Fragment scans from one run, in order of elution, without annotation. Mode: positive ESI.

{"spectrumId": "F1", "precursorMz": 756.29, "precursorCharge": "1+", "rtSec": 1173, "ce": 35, "peakList": [[454.25, 2], [472.27, 6], [480.24, 5], [498.13, 2], [589.26, 4], [590.37, 3], [591.24, 4], [607.25, 7], [608.36, 2], [617.29, 20], [618.26, 7], [635.17, 75], [636.22, 21], [710.26, 5], [720.23, 6], [728.27, 4], [738.21, 100], [739.25, 22]]}

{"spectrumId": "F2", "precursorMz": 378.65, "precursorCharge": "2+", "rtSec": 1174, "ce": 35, "peakList": [[243.14, 2], [318.35, 2], [364.84, 6], [369.80, 100], [370.73, 5]]}

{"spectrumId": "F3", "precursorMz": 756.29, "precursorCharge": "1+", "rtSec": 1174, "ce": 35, "peakList": [[454.22, 2], [472.28, 4], [480.15, 4], [498.19, 2], [589.17, 5], [591.26, 4], [607.19, 5], [617.22, 18], [635.15, 54], [710.30, 4], [720.29, 7], [728.36, 2], [738.21, 100]]}

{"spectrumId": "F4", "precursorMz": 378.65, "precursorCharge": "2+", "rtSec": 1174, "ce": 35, "peakList": [[364.73, 5], [369.79, 100]]}

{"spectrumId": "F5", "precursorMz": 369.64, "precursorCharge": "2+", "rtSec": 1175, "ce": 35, "peakList": [[164.19, 2], [220.15, 9], [295.16, 2], [301.16, 13], [301.81, 3], [309.32, 49], [325.14, 4], [346.78, 15], [360.80, 100], [519.21, 8], [617.12, 5]]}

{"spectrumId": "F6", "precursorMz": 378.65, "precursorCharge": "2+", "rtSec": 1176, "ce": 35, "peakList": [[364.73, 7], [369.70, 100]]}

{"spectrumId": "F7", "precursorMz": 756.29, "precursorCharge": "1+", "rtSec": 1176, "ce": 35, "peakList": [[472.29, 3], [480.24, 3], [589.13, 3], [591.20, 3], [607.16, 4], [617.17, 14], [635.09, 41], [710.28, 4], [720.36, 5], [728.47, 2], [738.18, 100]]}

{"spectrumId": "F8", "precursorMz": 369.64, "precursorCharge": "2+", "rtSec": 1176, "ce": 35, "peakList": [[220.11, 8], [292.24, 3], [301.38, 17], [309.28, 42], [311.28, 2], [325.21, 3], [333.14, 2], [346.83, 14], [351.14, 2], [360.83, 100], [519.15, 8], [617.17, 3]]}

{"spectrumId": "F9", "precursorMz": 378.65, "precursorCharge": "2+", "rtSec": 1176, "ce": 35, "peakList": [[364.77, 5], [369.80, 100]]}

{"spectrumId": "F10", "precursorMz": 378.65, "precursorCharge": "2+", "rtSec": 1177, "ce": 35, "peakList": [[364.66, 4], [369.63, 100]]}

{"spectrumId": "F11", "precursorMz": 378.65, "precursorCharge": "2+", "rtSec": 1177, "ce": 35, "peakList": [[364.66, 3], [369.83, 100]]}

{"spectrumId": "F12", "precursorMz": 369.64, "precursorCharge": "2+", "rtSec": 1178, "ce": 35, "peakList": [[145.14, 2], [164.16, 2], [220.16, 16], [292.36, 2], [295.43, 3], [301.27, 16], [309.28, 70], [311.17, 3], [325.18, 4], [333.09, 2], [346.81, 23], [351.13, 3], [355.72, 2], [360.78, 100], [519.19, 15], [617.28, 6]]}

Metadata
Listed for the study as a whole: Physcomitrium patens, blank sample
Acquired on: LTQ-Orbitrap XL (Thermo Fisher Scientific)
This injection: treatment: control; organism: Physcomitrium patens; tissue: gametophore; strain: Gransden
Project: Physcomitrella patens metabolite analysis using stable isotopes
